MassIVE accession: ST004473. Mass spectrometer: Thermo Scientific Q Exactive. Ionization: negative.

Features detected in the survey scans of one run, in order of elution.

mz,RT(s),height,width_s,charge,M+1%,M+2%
140.964,456,3.9e5,6,-,-,-
218.001,456,2.9e5,5,-,-,-
143.021,457,2.8e5,42,-,-,-
199.038,457,2.1e5,12,-,-,-
106.041,457,3.3e5,2,-,-,-
201.026,457,8.7e5,42,-,-,-
152.996,459,3.2e5,12,-,-,-
151.026,460,1.1e6,10,1,6,-
214.022,461,2.3e5,10,-,-,-
140.963,462,3.6e5,2,-,-,-
160.061,463,7.1e5,13,-,-,-
215.129,463,5.6e5,19,-,-,-
74.025,463,3.2e5,10,-,-,-
218.006,463,3.5e5,40,-,-,-
130.051,464,4.2e5,40,1,12,-
141.070,464,3.8e5,5,-,-,-
125.900,464,2.4e5,29,-,-,-
349.081,464,5.2e5,11,1,16,-
140.963,464,3.7e5,2,-,-,-
74.024,465,2.9e5,2,-,-,-
116.035,467,8.2e5,19,-,-,-
140.964,467,3.3e5,2,-,-,-
74.024,468,2.9e5,11,-,-,-
141.071,468,3.2e5,10,-,-,-
175.061,468,2.8e5,26,-,-,-
140.963,469,3.0e5,6,-,-,-
243.124,472,2.7e5,11,-,-,-
201.113,473,1.2e6,19,-,-,-
111.009,473,3.7e5,11,-,-,-
187.061,473,3.0e5,10,-,-,-
257.103,473,2.2e5,10,-,-,-
241.072,473,2.2e5,13,-,-,-
229.072,473,6.2e5,9,-,-,-
259.082,473,4.9e5,9,-,-,-
257.067,473,4.8e5,9,1,11,-
231.124,473,4.3e5,13,1,17,-
322.069,473,3.9e5,7,-,-,-
243.087,473,3.2e5,10,-,-,-
153.019,473,2.9e5,8,-,-,-
130.042,473,2.6e5,7,-,-,-
217.035,473,2.5e5,8,-,-,-
203.056,473,1.2e6,8,1,10,-
201.041,473,1.0e6,9,-,-,-
146.046,473,5.9e5,9,1,12,-
215.056,473,5.2e5,9,-,-,-
259.119,473,3.5e5,11,-,-,-
122.033,473,3.2e5,233,-,-,-
221.046,473,2.9e5,8,-,-,-
199.098,473,2.8e5,14,-,-,-
319.095,473,2.3e5,9,-,-,-
197.009,473,2.3e5,8,-,-,-
245.067,473,2.3e5,7,-,-,-
173.082,474,7.4e5,15,-,-,-
99.045,474,6.8e5,9,1,8,-
127.076,474,5.7e5,9,-,-,-
213.041,474,4.5e5,9,-,-,-
305.045,474,2.7e5,7,-,-,-
129.039,474,6.7e5,9,-,-,-
106.041,474,5.4e5,3,-,-,-
215.093,474,5.4e5,10,-,-,-
157.051,474,4.1e5,9,-,-,-
155.035,474,3.9e5,8,-,-,-
259.073,474,3.1e5,8,-,-,-
197.082,474,2.4e5,10,-,-,-
187.098,474,1.2e6,9,1,11,-
217.108,474,9.1e5,10,1,12,-
231.087,474,7.1e5,8,1,12,-
187.072,474,3.8e5,7,-,-,-
157.014,474,3.6e5,8,-,-,-
213.077,474,3.5e5,9,-,-,-
229.108,474,3.3e5,10,-,-,-
273.098,474,3.2e5,8,1,16,-
245.103,474,2.8e5,10,-,-,-
199.061,474,2.3e5,9,-,-,-
165.019,475,1.7e6,8,1,9,-
187.025,475,5.7e5,8,-,-,-
201.077,475,5.1e5,10,-,-,-
199.969,475,5.1e5,9,-,-,-
217.072,475,4.5e5,8,-,-,-
227.056,475,4.0e5,8,-,-,-
189.040,475,3.9e5,8,-,-,-
143.035,475,2.7e5,10,-,-,-
175.025,475,2.7e5,9,-,-,-
221.067,475,2.6e5,8,-,-,-
231.099,475,2.5e5,7,-,-,-
171.066,475,4.0e5,11,-,-,-
295.050,475,3.2e5,10,-,-,-
145.014,475,2.2e5,15,-,-,-
116.929,475,5.7e5,13,-,-,-
216.099,477,8.4e5,6,1,11,-
132.900,477,3.4e5,15,-,-,-
73.029,477,9.2e5,44,-,-,-
194.906,477,2.3e5,16,-,-,-
135.895,477,7.4e5,14,1,6,32
235.954,478,2.7e5,44,-,-,-
183.013,479,3.1e5,10,-,-,-
95.980,480,2.2e5,38,-,-,-
164.006,480,2.9e5,3,-,-,-
76.970,482,2.3e5,58,-,-,-
176.984,483,2.5e5,35,-,-,-
106.041,483,8.5e5,1,-,-,-
74.024,484,2.3e5,4,-,-,-
179.038,484,9.4e5,31,-,-,-
172.958,484,2.8e5,58,-,-,-
164.140,486,7.1e5,5,-,-,-
144.103,487,4.8e5,22,-,-,-
94.925,487,4.1e5,65,-,-,-
143.108,487,6.2e5,349,-,-,-
86.000,488,1.0e6,80,-,-,-
164.004,488,7.9e5,4,1,10,-
92.928,488,6.4e5,31,-,-,-
106.041,490,5.0e5,3,-,-,-
112.986,490,9.8e5,88,-,-,-
74.024,490,2.3e5,6,-,-,-
141.070,492,2.5e5,11,-,-,-
164.138,492,1.2e6,7,-,-,-
125.900,492,2.1e5,4,-,-,-
164.004,493,1.2e6,5,-,-,-
163.990,493,3.5e5,5,-,-,-
164.151,494,3.8e5,5,1,10,-
202.989,494,2.6e5,4,-,-,-
140.963,494,2.4e5,3,-,-,-
106.041,494,1.1e6,1,-,-,-
156.999,496,2.9e5,102,-,-,-
164.139,496,1.3e6,3,-,-,-
74.024,496,2.3e5,4,-,-,-
125.900,496,2.1e5,6,-,-,-
163.992,497,4.2e5,5,-,-,-
208.935,497,2.3e5,56,-,-,-
164.005,499,1.4e6,6,-,-,-
115.040,499,8.1e5,3,-,-,-
115.076,499,8.0e5,91,-,-,-
167.021,499,2.2e5,18,-,-,-
106.041,500,4.0e5,1,-,-,-
157.123,501,6.4e5,349,-,-,-
163.993,501,4.9e5,3,-,-,-
98.967,502,6.7e5,5,-,-,-
164.001,502,4.6e5,3,-,-,-
125.900,502,2.3e5,5,-,-,-
126.905,502,6.7e5,79,-,-,-
115.040,502,7.7e5,2,-,-,-
204.064,503,6.1e5,30,-,-,-
163.990,503,5.9e5,10,1,13,-
299.071,504,3.5e5,19,-,-,-
129.056,504,7.7e5,4,-,-,-
329.151,504,4.0e5,14,-,-,-
125.900,504,2.8e5,3,-,-,-
285.086,504,7.7e5,21,1,15,-
537.665,504,3.1e5,13,-,-,-
204.080,504,2.3e5,20,-,-,-
239.059,505,3.4e5,19,-,-,-
74.024,505,2.3e5,3,-,-,-
368.162,505,5.1e5,15,-,-,-
261.041,505,5.0e5,22,-,-,-
116.051,505,7.9e5,21,-,-,-
166.078,505,5.3e5,23,1,18,-
142.066,505,2.2e5,18,-,-,-
202.046,505,2.1e5,20,-,-,-
129.056,506,7.9e5,15,-,-,-
87.009,506,8.7e5,2,-,-,-
165.069,506,6.3e5,26,-,-,-
222.030,506,5.9e5,31,-,-,-
260.060,506,7.8e5,27,1,10,-
200.048,506,5.6e5,25,-,-,-
125.900,506,2.9e5,3,-,-,-
248.054,506,2.9e5,29,-,-,-
351.133,507,3.8e5,15,-,-,-
203.176,507,3.6e5,10,-,-,-
340.034,507,2.9e5,27,-,-,-
141.071,507,2.6e5,4,-,-,-
119.947,507,6.8e5,82,-,-,-
158.061,507,4.3e5,25,-,-,-
74.024,507,2.2e5,4,-,-,-
115.040,507,8.2e5,5,-,-,-
225.065,507,2.8e5,24,-,-,-
148.048,508,3.9e5,26,-,-,-
202.991,508,3.2e5,1,-,-,-
140.964,508,2.4e5,3,-,-,-
390.144,508,2.3e5,16,1,27,-
130.039,509,1.0e6,2,-,-,-
86.000,509,8.8e5,5,-,-,-
164.153,509,5.8e5,2,-,-,-
130.134,509,1.2e6,2,-,-,-
126.905,509,7.3e5,6,-,-,-
203.173,509,3.1e5,14,-,-,-
74.024,510,2.5e5,5,-,-,-
92.034,510,4.9e5,6,-,-,-
117.056,510,2.1e5,21,-,-,-
164.140,510,1.2e6,2,1,13,-
92.928,510,4.7e5,6,-,-,-
164.005,511,1.7e6,2,-,-,-
202.991,511,2.6e5,2,-,-,-
128.035,511,7.1e5,6,-,-,-
125.900,511,2.8e5,5,-,-,-
130.135,512,1.5e6,3,-,-,-
119.017,512,1.1e6,43,-,-,-
73.029,512,6.8e5,21,-,-,-
92.034,512,4.6e5,10,-,-,-
130.039,513,1.3e6,2,-,-,-
130.032,513,4.8e5,3,-,-,-
